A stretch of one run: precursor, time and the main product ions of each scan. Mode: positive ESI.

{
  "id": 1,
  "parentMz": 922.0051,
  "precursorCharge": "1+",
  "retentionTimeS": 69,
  "msms": [[922.0084, 100], [790.9907, 18], [789.9823, 39], [677.9766, 19], [565.9635, 23], [545.9556, 23], [453.9474, 29], [321.9310, 20], [175.9876, 26], [68.9947, 29]]
}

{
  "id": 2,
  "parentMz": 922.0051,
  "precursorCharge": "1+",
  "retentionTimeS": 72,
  "msms": [[922.0069, 100], [889.5756, 2], [790.9922, 6], [595.0179, 9], [565.9484, 4]]
}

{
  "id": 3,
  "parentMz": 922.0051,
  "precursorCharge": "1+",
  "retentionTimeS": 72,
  "msms": [[922.0087, 100], [905.4416, 15], [789.9882, 66], [655.9883, 17], [566.5421, 11], [559.0129, 17], [341.9374, 16], [238.9563, 13], [86.0952, 16], [65.9905, 18]]
}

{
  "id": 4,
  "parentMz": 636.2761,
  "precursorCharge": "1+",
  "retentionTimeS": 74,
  "msms": [[636.2739, 100], [620.2648, 3], [619.2670, 5], [618.2601, 12], [430.9651, 1], [405.1840, 3], [271.1171, 14], [212.1060, 7], [133.1633, 4], [117.0908, 7]]
}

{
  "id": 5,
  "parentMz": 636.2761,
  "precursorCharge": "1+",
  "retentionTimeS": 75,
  "msms": [[636.2762, 100], [619.2652, 9], [618.2673, 7], [457.0702, 8], [351.1710, 11], [271.1182, 6], [184.0689, 6]]
}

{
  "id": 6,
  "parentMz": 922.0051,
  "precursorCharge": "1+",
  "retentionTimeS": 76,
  "msms": [[922.0110, 100], [789.9858, 49], [677.9688, 38], [659.8325, 14], [566.9479, 16], [565.9583, 39], [453.9398, 28], [411.9406, 14], [236.9547, 21], [229.9183, 15]]
}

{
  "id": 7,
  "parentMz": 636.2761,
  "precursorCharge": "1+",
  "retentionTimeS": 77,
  "msms": [[636.2759, 100], [600.2551, 4], [463.8713, 19], [271.1191, 23], [235.1120, 9]]
}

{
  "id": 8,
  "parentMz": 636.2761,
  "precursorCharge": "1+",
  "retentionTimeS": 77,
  "msms": [[636.2754, 100], [620.9080, 28], [619.2703, 28], [618.2682, 18], [482.1921, 13], [341.0984, 15], [272.1159, 13], [271.1128, 38], [190.0210, 18], [73.0294, 11]]
}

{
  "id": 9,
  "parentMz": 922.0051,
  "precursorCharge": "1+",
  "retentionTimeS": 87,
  "msms": [[922.0049, 82], [807.9993, 60], [789.9810, 100], [677.9850, 24], [656.9716, 34], [565.9658, 35], [350.9680, 34], [335.1622, 35], [271.1120, 27], [250.9110, 23]]
}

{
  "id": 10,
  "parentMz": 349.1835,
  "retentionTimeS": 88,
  "msms": [[349.1820, 100], [333.1693, 6], [315.1542, 17], [303.7494, 15], [295.1688, 14], [214.9144, 20], [188.0790, 15], [125.0929, 6]]
}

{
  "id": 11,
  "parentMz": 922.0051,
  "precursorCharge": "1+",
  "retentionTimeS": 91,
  "msms": [[922.0061, 100], [892.3464, 5], [790.9808, 2], [789.9852, 7], [773.1870, 15], [735.4715, 2], [606.3493, 3], [565.9664, 11], [229.9182, 3]]
}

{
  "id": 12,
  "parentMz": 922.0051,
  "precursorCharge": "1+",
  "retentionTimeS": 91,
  "msms": [[922.0044, 100], [789.9860, 77], [678.9741, 20], [677.9690, 13], [462.9732, 16], [453.9471, 26], [433.9408, 19], [360.9276, 16], [227.9329, 15], [175.9873, 18]]
}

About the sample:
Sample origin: Tolypocladium inflatum
MS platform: 6545 Q-TOF LC/MS
Preparation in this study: Fungal extracts were prefractionated and further separated by HPLC; fractions analysed on an Agilent 6545 Q-TOF LC/MS.
Project: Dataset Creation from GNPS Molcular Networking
